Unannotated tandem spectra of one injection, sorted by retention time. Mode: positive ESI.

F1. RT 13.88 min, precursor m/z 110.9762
106.0150 4
105.0154 12
99.0139 12
97.0103 13
96.0099 74
88.0049 6
87.0053 100
82.9977 4
77.9995 14

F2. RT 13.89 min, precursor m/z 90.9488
89.0044 24
88.0246 100
88.0048 53
87.0045 76
86.0180 21
78.9997 21
78.0004 34

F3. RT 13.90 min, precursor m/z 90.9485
90.9463 44
89.0020 22
88.0252 35
88.0050 85
87.8720 14
87.0061 100
79.0181 49
79.0001 27
77.9990 60
77.0151 21

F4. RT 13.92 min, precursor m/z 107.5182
105.0297 14
105.0167 16
100.0032 4
97.9500 6
95.0123 100
94.0139 12
93.0192 56
90.9044 7
89.9415 4
88.9317 7
87.0036 13
86.0073 65
84.0158 40
78.0002 31
77.0018 58
75.0124 16

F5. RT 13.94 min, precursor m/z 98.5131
97.0120 5
96.0099 99
95.0135 8
87.0047 100
77.9978 7

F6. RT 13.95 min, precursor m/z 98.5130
97.0122 5
96.0101 61
95.0110 5
88.0240 8
88.0067 10
87.0050 100
82.9970 3
77.9995 10

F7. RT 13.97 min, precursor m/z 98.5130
96.0102 53
88.0050 3
87.0050 100
86.0064 4
77.9991 10

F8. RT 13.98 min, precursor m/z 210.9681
210.9711 59
207.1333 13
205.1081 15
201.8673 17
201.0044 15
193.0005 12
191.1116 21
190.9316 16
187.1099 16
184.8155 15
182.9862 16
173.9977 13
170.9414 42
168.9498 100
166.9998 15
165.0068 11
159.9679 15
150.9411 27
150.9091 15
146.9965 13
127.9503 12
125.8707 15
113.9761 15
110.9128 18
107.0869 11
101.0207 16
99.0438 14
84.9591 29

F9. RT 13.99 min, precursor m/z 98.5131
96.0101 50
95.0107 5
88.0061 5
87.0053 100
82.9980 5
77.9993 15

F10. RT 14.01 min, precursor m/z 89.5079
88.0044 3
87.0056 100
86.0072 5
82.9977 3
77.9999 13

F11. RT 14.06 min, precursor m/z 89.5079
87.0056 100
77.9988 13

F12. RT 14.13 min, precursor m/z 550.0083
537.9908 9
536.9991 9
528.9948 19
527.9813 18
527.4935 73
526.9959 100
519.5092 16
508.9616 10
492.3904 9
484.7648 9
480.9564 9
470.0169 11
462.9857 9
440.9721 9
379.7561 9
279.0235 9
268.9315 10
263.0026 12
244.8760 10
229.1459 9
222.0904 9
182.9606 9
175.9806 9
151.9785 10
131.9767 9
115.9591 66
113.9663 14
95.0101 10

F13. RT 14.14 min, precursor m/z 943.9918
943.9968 100
922.0519 3
888.9840 8
854.9391 4
816.7126 10
802.3460 5
800.6863 5
780.9568 9
779.4749 6
767.7413 6
755.8352 4
730.6976 5
676.3155 4
670.6130 7
664.2032 8
650.5746 4
630.8489 5
621.0247 3
586.8966 4
582.1331 5
507.2084 6
432.7058 4
376.7150 2
357.8854 4
348.6900 8
322.7831 6
320.9129 3
247.9353 6

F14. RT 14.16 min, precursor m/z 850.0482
850.0452 8
811.6656 3
809.9901 4
808.9989 32
808.0002 100
749.8005 3
722.1641 3
675.9846 8
541.9620 3
490.1932 3
431.9426 6
374.6732 5
357.9380 3
353.7278 3
320.9207 4
319.9283 5
299.9276 8
296.9847 4
249.9000 3
248.9156 4
246.9224 6
245.9336 5
237.9625 3
236.9578 6
234.0723 3
228.9137 3
226.9990 3
175.9858 4

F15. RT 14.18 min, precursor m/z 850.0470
850.0558 13
808.9993 15
807.9993 100
695.3156 3
676.0134 6
675.9744 8
671.4064 4
655.9766 4
543.9649 5
523.9526 3
453.9681 3
451.9538 4
431.9481 4
339.9322 5
299.9271 5
254.9694 4
245.9346 10
183.9512 3
175.9909 4
167.9365 5

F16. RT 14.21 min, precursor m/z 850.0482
850.0450 15
810.0048 11
808.9995 14
807.9955 100
807.8997 4
745.9436 4
676.0275 4
675.9736 7
583.9738 6
564.9473 4
563.9686 3
543.9589 6
526.7067 4
465.1375 4
451.9602 5
411.9387 5
320.9820 3
319.9316 6
247.9377 5
245.9343 7
236.9637 6
228.9773 4
227.9229 5
171.9941 3

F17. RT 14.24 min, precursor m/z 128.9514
128.9510 100
118.9998 10
118.9658 9
118.9415 14
115.9496 9
114.9720 6
107.9507 7
106.9440 5
105.0320 22
100.9953 8
88.9728 12
87.9317 7
86.0253 11
83.0837 3

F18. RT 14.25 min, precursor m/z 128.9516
128.9509 100
118.9439 9
111.0442 8
110.9518 8
106.0010 13
101.0584 9
90.9471 6
88.9690 8

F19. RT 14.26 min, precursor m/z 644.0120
644.0137 100
628.8143 6
602.8107 10
571.2986 11
562.3219 7
561.8448 12
545.8196 8
538.3499 10
511.3020 10
497.7293 13
465.2621 5
453.9204 11
439.8581 10
435.4942 13
433.3739 15
420.8347 11
318.3620 13
312.8864 12
281.8443 13
255.9764 10
227.9361 18
149.9427 8
97.1037 14

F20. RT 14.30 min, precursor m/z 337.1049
337.1045 100
312.8664 11
311.1903 13
242.8545 15
239.0678 10
238.8713 11
222.9053 19
221.0412 12
214.9285 12
212.8962 7
211.0145 8
200.9212 5
180.9077 15
172.8634 11
168.0087 15
151.9419 10
151.8949 20
142.9402 12
116.9767 8

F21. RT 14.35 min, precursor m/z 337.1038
337.1053 100
332.8286 6
328.8002 10
326.9639 10
296.9604 14
295.0229 13
293.8983 14
290.7520 11
278.8638 14
273.7535 18
263.8813 15
258.8711 13
254.9964 8
252.8494 12
239.9282 10
222.9913 12
206.9082 13
201.0671 10
191.0013 13
187.8544 10
146.9733 13
139.0088 13
121.1007 6

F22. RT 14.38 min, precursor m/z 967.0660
960.6200 8
923.5988 5
923.0171 22
922.0098 100
833.7112 5
818.4694 5
799.2562 5
791.0264 6
789.9600 5
764.6866 8
709.7214 5
677.9808 14
650.8314 5
619.4497 6
597.3029 5
565.9584 6
563.9750 6
545.9613 5
532.0311 8
414.4230 5
360.3510 7
322.8423 6
258.9701 6
245.9332 5
234.9612 5
231.0139 5
229.9235 5
190.9520 7

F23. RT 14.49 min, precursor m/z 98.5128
96.0098 43
89.9376 8
88.0058 7
87.0052 100
80.9442 5
78.0009 9

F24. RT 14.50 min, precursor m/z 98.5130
97.0007 8
96.0719 6
96.0104 58
95.0112 6
92.0017 6
88.0237 10
87.0057 100
86.0076 23
79.0175 6
77.9996 15

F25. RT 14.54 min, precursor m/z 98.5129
96.0127 37
88.0252 29
87.0892 11
87.0045 100
86.0191 6
86.0069 7
85.0276 6
79.0194 9
78.9993 12
77.9998 15

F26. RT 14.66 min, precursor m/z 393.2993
393.2967 100
391.7130 12
390.9691 11
365.1610 11
354.3998 13
353.9052 17
347.1869 21
345.9514 10
335.1685 11
329.1671 9
320.8977 7
311.1623 9
309.1489 24
288.9153 17
270.1043 13
262.8884 10
254.0722 9
247.8403 9
237.1142 9
236.8462 10
228.9635 9
218.9183 12
204.0529 10
199.8632 17
167.0385 10
164.8771 15
133.0668 13
116.9724 8

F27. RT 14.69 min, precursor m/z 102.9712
100.0336 9
97.0312 70
90.0194 7
88.0246 100
84.9557 5
79.0189 47

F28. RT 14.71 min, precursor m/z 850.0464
850.0532 17
810.0212 5
808.9983 11
808.0002 100
695.9855 4
675.9802 11
543.9532 5
451.9515 5
319.9330 3
299.9290 4
227.9228 4
165.9428 3

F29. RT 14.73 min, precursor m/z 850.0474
850.0538 13
808.9918 11
807.9986 100
675.9802 5
602.0970 4
583.9712 4
564.9556 3
543.9586 7
456.9434 3
456.8935 3
452.9471 3
411.9478 6
340.9258 5
299.9277 5
288.0011 3
245.9373 5
243.9436 3
218.9630 4
196.9552 4
182.9768 4
175.9878 4
155.9820 3

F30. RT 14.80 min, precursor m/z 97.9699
96.0094 46
92.5097 35
87.0036 100
86.5171 31

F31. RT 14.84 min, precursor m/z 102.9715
102.9714 6
97.0288 45
88.0240 100
85.9624 5
84.9599 23
79.0192 27
75.0456 6

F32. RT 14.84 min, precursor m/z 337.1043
313.8603 43
310.9565 61
309.0732 76
292.0800 46
289.0652 59
280.8707 32
265.8906 52
265.1308 41
265.0795 59
263.8769 67
253.0853 56
248.8839 43
247.0646 41
246.7908 57
244.9581 65
242.8414 43
237.9800 26
236.8588 59
232.9784 44
212.9863 63
207.0119 87
201.0146 43
195.0681 100
190.0347 76
184.9933 54
179.0308 61
173.0086 70
141.0223 44

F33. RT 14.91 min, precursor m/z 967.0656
923.0174 20
922.0104 100
808.7391 7
789.9970 13
739.1568 6
720.5519 8
704.9938 6
694.9855 6
675.9828 6
566.9382 6
565.9595 6
528.7631 9
528.5075 6
482.0135 5
425.7445 9
402.3774 8
342.9200 5
338.9345 7
321.9297 15
284.9196 8
256.8301 9
247.0072 8
245.9451 7
245.9091 7
227.9207 5
190.9977 6
179.9829 5
175.9941 7

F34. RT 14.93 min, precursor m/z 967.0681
949.9987 8
923.0303 22
922.0091 100
868.9883 9
862.2010 13
854.3780 13
845.6392 9
812.8270 8
808.0190 11
806.6395 8
772.7279 10
678.0051 13
660.6010 11
657.9698 10
627.7527 11
610.7657 8
586.9280 11
545.9458 17
512.9169 8
493.9051 14
485.9195 11
449.9512 13
361.7703 17
320.9147 9
249.9241 10
247.9348 14
229.9256 14
182.9978 18

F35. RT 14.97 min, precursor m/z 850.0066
809.0144 13
808.0026 100
807.9222 9
675.9833 25
655.9788 7
552.0155 6
543.9494 7
471.9759 5
471.9460 6
460.9909 6
451.9483 6
441.9784 8
439.9975 6
431.9473 13
388.9913 6
351.9872 7
348.9722 5
319.9363 10
299.9330 7
271.9293 5
260.9622 6
250.9180 6
248.9187 7
245.9406 7
241.9545 5
191.9481 6
177.9849 6
146.0296 6

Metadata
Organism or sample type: Mus musculus
Mass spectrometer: maXis 4G
Preparation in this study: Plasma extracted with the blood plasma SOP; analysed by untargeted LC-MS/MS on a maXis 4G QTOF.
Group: germ-free mouse
Title: Nobel twin study blood plasma
MassIVE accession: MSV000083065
